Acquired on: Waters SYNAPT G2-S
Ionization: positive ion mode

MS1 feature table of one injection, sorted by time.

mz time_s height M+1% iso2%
768.131 106 7.8e1 - -
84.995 107 6.6e1 - -
150.113 107 9.3e1 - -
149.023 108 2.6e2 - -
101.010 108 6.7e1 - -
172.944 108 1.3e2 - -
102.969 109 1.4e2 - -
125.024 110 1.3e2 - -
183.114 111 2.2e2 - -
170.129 111 1.4e2 - -
158.014 111 1.3e2 - -
126.023 111 1.2e2 - -
125.027 111 1.2e2 - -
301.076 112 9.9e1 - -
214.955 112 9.8e1 - -
84.996 112 8.5e1 - -
128.954 112 2.4e2 - -
428.032 112 2.3e2 - -
99.979 112 1.2e2 - -
768.120 113 1.7e2 - -
171.149 113 1.8e2 - -
385.069 113 9.5e1 - -
220.062 114 3.7e1 - -
140.002 114 2.6e2 - -
183.112 114 1.9e2 - -
102.968 115 1.4e2 - -
197.128 116 1.4e2 - -
255.980 116 5.3e1 - -
150.113 117 2.0e2 - -
214.953 117 1.5e2 - -
219.057 117 1.0e2 - -
170.128 118 1.8e2 - -
126.022 118 2.1e2 - -
768.119 118 1.1e2 - -
157.041 118 4.5e1 - -
111.091 118 2.3e2 - -
281.099 119 9.1e1 - -
122.059 119 1.4e2 - -
136.062 120 1.6e2 - -
129.103 120 1.2e2 - -
105.033 120 1.1e2 - -
142.036 120 1.1e2 - -
84.996 120 1.0e2 - -
182.189 121 1.2e2 - -
111.092 121 2.8e2 - -
128.954 121 2.2e2 - -
84.000 121 8.8e1 - -
155.154 121 1.2e2 - -
170.131 121 2.2e2 - -
768.115 121 1.5e2 - -
197.128 122 1.0e2 - -
99.979 122 1.6e2 - -
262.982 122 7.0e1 - -
140.002 123 2.2e2 - -
214.955 123 1.3e2 - -
140.094 123 8.9e1 - -
156.077 123 8.6e1 - -
214.952 123 1.2e2 - -
170.095 124 1.1e2 - -
101.008 124 1.8e2 - -
219.173 124 1.0e2 - -
219.057 124 6.8e1 - -
102.968 125 1.2e2 - -
158.012 125 1.0e2 - -
384.563 126 1.9e2 - -
161.096 126 1.0e2 - -
214.953 126 2.2e2 - -
198.976 126 9.0e1 - -
172.941 126 6.6e1 - -
177.128 128 7.7e1 - -
194.116 128 2.4e2 - -
136.931 128 1.7e2 - -
240.986 128 1.5e2 - -
101.009 128 1.5e2 - -
183.111 129 2.1e2 - -
136.061 129 3.3e2 - -
281.098 129 1.1e2 - -
182.191 130 9.0e1 - -
149.024 131 2.3e2 - -
157.044 131 2.1e2 - -
195.119 131 1.6e2 - -
210.114 131 8.2e1 - -
125.024 132 1.2e2 - -
171.149 132 2.3e2 - -
140.001 132 2.3e2 - -
219.058 132 1.0e2 - -
122.061 132 9.9e1 - -
84.995 132 2.1e2 - -
150.112 132 1.8e2 - -
99.979 133 1.8e2 - -
158.997 133 9.6e1 - -
83.999 133 1.5e2 - -
170.130 133 1.2e2 - -
403.541 134 7.0e1 - -
384.567 134 1.9e2 - -
161.096 134 1.5e2 - -
240.986 134 1.5e2 - -
197.130 134 1.9e2 - -
128.953 135 2.4e2 - -
158.012 135 1.6e2 - -
125.027 135 1.1e2 - -
91.055 135 5.2e1 - -
172.944 135 1.3e2 - -
159.060 135 1.1e2 - -
116.986 135 9.9e1 - -
130.932 135 8.9e1 - -
129.103 135 7.4e1 - -
214.954 136 2.6e2 - -
183.113 136 2.7e2 - -
105.034 136 1.6e2 - -
194.114 136 1.4e2 - -
384.563 136 1.9e2 - -
136.931 137 2.0e2 - -
101.010 137 1.4e2 - -
102.969 137 1.2e2 - -
219.055 137 7.8e1 - -
104.992 137 7.1e1 - -
140.002 138 3.1e2 - -
142.036 138 1.2e2 - -
199.181 138 1.6e2 - -
301.074 138 1.3e2 - -
132.103 138 9.1e1 - -
177.128 139 1.4e2 - -
508.003 141 1.2e2 - -
171.150 141 2.7e2 - -
150.112 141 2.7e2 - -
140.005 141 1.7e2 - -
161.095 141 1.3e2 - -
157.040 141 1.2e2 - -
187.128 141 9.0e1 - -
198.976 141 1.9e2 - -
214.956 141 1.9e2 - -
170.098 141 1.2e2 - -
156.076 141 9.0e1 - -
768.140 142 7.3e1 - -
101.008 143 2.1e2 - -
121.039 143 1.3e2 - -
170.130 143 1.5e2 - -
104.993 143 7.9e1 - -
236.898 143 8.9e1 - -
157.043 144 2.4e2 - -
182.190 144 1.2e2 - -
126.079 144 1.6e2 - -
149.023 145 3.2e2 - -
128.954 145 2.3e2 - -
105.035 145 9.6e1 - -
142.036 145 8.6e1 - -
136.922 145 1.2e2 - -
129.103 145 6.7e1 - -
214.955 146 2.7e2 - -
768.120 146 1.5e2 - -
102.969 146 1.5e2 - -
163.040 146 1.3e2 - -
157.975 146 1.2e2 - -
195.122 146 8.5e1 - -
180.980 146 7.3e1 - -
429.238 146 7.1e1 - -
197.128 146 1.3e2 - -
198.975 146 1.7e2 - -
125.027 146 2.0e2 - -
219.057 146 1.4e2 - -
413.267 146 6.7e1 - -
183.113 147 2.6e2 - -
428.032 147 2.3e2 - -
240.985 147 2.2e2 - -
170.131 147 1.2e2 - -
150.112 147 3.0e2 - -
403.537 147 1.2e2 - -
111.091 148 2.7e2 - -
158.013 148 1.8e2 - -
195.119 148 1.6e2 - -
261.125 148 1.0e2 - -
338.966 148 1.0e2 - -
282.223 148 9.3e1 - -
84.996 149 1.6e2 - -
161.098 149 1.4e2 - -
171.150 149 2.5e2 - -
105.034 149 1.2e2 - -
429.037 149 7.7e1 - -
281.097 150 7.2e1 - -
136.061 151 2.3e2 - -
102.969 151 1.2e2 - -
142.035 151 7.4e1 - -
413.272 151 6.7e1 - -
428.033 152 2.4e2 - -
101.008 153 1.7e2 - -
112.922 153 1.1e2 - -
140.002 154 3.3e2 - -
99.979 154 1.7e2 - -
83.999 154 1.0e2 - -
126.079 154 8.9e1 - -
150.113 154 3.1e2 - -
91.055 154 1.4e2 - -
428.038 154 3.4e2 - -
136.932 154 1.7e2 - -
105.034 154 9.0e1 - -
214.955 155 2.6e2 - -
126.022 155 1.9e2 - -
161.099 155 5.4e1 - -
111.091 155 2.4e2 - -
143.018 155 1.7e2 - -
170.096 155 9.5e1 - -
195.120 156 8.9e1 - -
183.111 156 2.5e2 - -
198.975 156 8.3e1 - -
429.039 156 1.5e2 - -
104.993 156 1.3e2 - -
429.242 156 9.2e1 - -
219.059 156 6.8e1 - -
240.989 157 1.3e2 - -
768.119 157 9.9e1 - -
130.934 157 7.0e1 - -
301.074 157 1.5e2 - -
179.106 157 6.9e1 - -
122.061 158 1.2e2 - -
135.043 158 8.3e1 - -
170.094 158 7.8e1 - -
136.063 158 3.4e2 - -
99.979 158 1.9e2 - -
116.985 158 8.7e1 - -
132.102 159 1.4e2 - -
102.967 159 1.4e2 - -
128.954 159 2.9e2 - -
125.026 159 1.9e2 - -
338.965 159 1.0e2 - -
99.980 160 1.3e2 - -
219.057 160 9.9e1 - -
199.178 160 8.9e1 - -
170.128 160 2.3e2 - -
177.127 160 2.0e2 - -
150.112 160 2.4e2 - -
384.562 160 9.0e1 - -
149.024 160 1.8e2 - -
195.120 160 1.4e2 - -
156.079 160 9.0e1 - -
157.043 161 2.0e2 - -
104.993 161 8.4e1 - -
768.128 162 1.7e2 - -
197.129 162 1.9e2 - -
125.024 162 1.2e2 - -
214.953 162 3.0e2 - -
183.113 162 3.0e2 - -
240.988 162 3.0e2 - -
170.098 163 1.1e2 - -
281.100 163 5.8e1 - -
172.943 164 2.4e2 - -
219.058 164 7.8e1 - -
136.932 164 1.8e2 - -
428.041 164 1.5e2 - -
158.015 164 1.4e2 - -
260.953 164 5.7e1 - -
150.112 164 2.2e2 - -
187.127 164 1.8e2 - -
142.035 164 1.6e2 - -
126.022 166 1.8e2 - -
84.996 166 1.1e2 - -
403.539 166 1.5e2 - -
150.114 166 2.6e2 - -
83.999 166 1.6e2 - -
338.966 166 9.9e1 - -
111.093 167 2.3e2 - -
429.041 167 9.2e1 - -
143.020 168 1.4e2 - -
159.060 168 7.2e1 - -
102.968 168 1.6e2 - -
157.974 168 1.2e2 - -
105.035 168 6.8e1 - -
101.008 168 1.8e2 - -
100.972 168 8.9e1 - -
125.029 169 1.2e2 - -
122.060 169 1.1e2 - -
142.035 169 1.3e2 - -
175.053 169 1.1e2 - -
210.114 169 8.3e1 - -
274.973 169 6.1e1 - -
158.011 169 8.0e1 - -
157.043 170 1.7e2 - -
136.064 170 1.9e2 - -
132.103 170 1.3e2 - -
391.281 170 1.1e2 - -
157.041 170 2.1e2 - -
219.057 170 1.3e2 - -
240.987 171 2.9e2 - -
214.954 171 2.4e2 - -
130.933 171 7.3e1 - -
173.079 171 6.3e1 - -
195.121 171 1.4e2 - -
156.077 171 6.0e1 - -
384.566 172 1.3e2 - -
99.979 172 1.2e2 - -
124.087 172 7.0e1 - -
338.967 173 1.8e2 - -
262.982 173 1.1e2 - -
198.976 173 1.0e2 - -
768.124 173 8.6e1 - -
150.114 173 2.2e2 - -
187.127 173 8.1e1 - -
173.079 173 7.1e1 - -
154.935 173 6.8e1 - -
240.984 173 1.3e2 - -
197.129 173 1.8e2 - -
142.036 173 1.2e2 - -
183.114 173 3.0e2 - -
122.061 173 1.6e2 - -
384.558 173 7.5e1 - -
428.043 174 1.7e2 - -
84.995 174 1.6e2 - -
161.096 174 1.5e2 - -
158.012 174 1.7e2 - -
450.012 174 9.6e1 - -
214.953 175 3.4e2 - -
195.120 175 9.8e1 - -
198.974 175 7.7e1 - -
149.023 175 3.1e2 - -
83.999 175 1.2e2 - -
171.150 175 2.1e2 - -
140.002 175 3.4e2 - -
170.126 175 1.2e2 - -
429.040 175 6.1e1 - -
192.159 176 8.3e1 - -
149.023 176 2.0e2 - -
122.060 176 1.3e2 - -
170.131 178 1.2e2 - -
384.563 178 1.6e2 - -
175.052 178 6.2e1 - -
183.116 179 1.8e2 - -
157.043 179 2.8e2 - -
125.026 179 2.1e2 - -
170.094 179 1.6e2 - -
199.181 179 1.2e2 - -
240.986 179 2.5e2 - -
150.111 179 1.7e2 - -
135.045 179 7.8e1 - -
182.190 180 1.1e2 - -
83.999 180 8.8e1 - -
181.107 180 1.8e2 - -
338.967 180 1.6e2 - -
99.980 180 1.5e2 - -
200.974 180 9.3e1 - -
219.056 180 1.0e2 - -
301.074 180 9.3e1 - -
183.115 182 2.6e2 - -
158.013 182 2.2e2 - -
126.022 182 2.3e2 - -
125.026 183 2.2e2 - -
122.061 183 1.1e2 - -
101.009 183 1.9e2 - -
210.114 183 1.5e2 - -
199.183 183 1.3e2 - -
187.126 184 1.6e2 - -
403.536 184 9.2e1 - -
157.975 184 2.2e2 - -
183.113 184 3.3e2 - -
157.042 184 1.6e2 - -
338.967 184 1.6e2 - -
391.284 184 1.1e2 - -
136.931 185 1.7e2 - -
195.120 185 1.1e2 - -
111.092 185 2.4e2 - -
170.129 185 1.5e2 - -
149.025 186 3.3e2 - -
142.036 186 1.6e2 - -
150.113 186 2.4e2 - -
128.954 186 2.4e2 - -
154.934 186 5.0e1 - -
136.077 187 6.8e1 - -
240.986 187 2.0e2 - -
198.978 187 1.3e2 - -
219.055 187 8.4e1 - -
102.969 188 1.8e2 - -
143.019 188 1.2e2 - -
158.015 188 1.4e2 - -
768.126 189 1.2e2 - -
161.095 189 2.7e2 - -
241.989 189 1.4e2 - -
99.979 189 1.3e2 - -
163.038 189 1.1e2 - -
199.180 191 1.3e2 - -
301.073 191 9.3e1 - -
100.971 191 6.0e1 - -
128.955 192 2.2e2 - -
126.077 192 8.8e1 - -
112.922 192 1.3e2 - -
403.538 192 7.1e1 - -
214.954 193 2.9e2 - -
116.985 193 1.2e2 - -
158.013 193 1.2e2 - -
182.189 194 1.1e2 - -
84.995 194 1.6e2 - -
170.096 194 1.4e2 - -
159.115 194 8.4e1 - -
111.091 194 2.7e2 - -
240.985 194 2.1e2 - -
197.128 195 2.7e2 - -
384.565 195 2.0e2 - -
183.115 195 2.7e2 - -
198.976 195 1.3e2 - -
125.028 196 1.2e2 - -
293.111 196 9.3e1 - -
143.021 196 8.9e1 - -
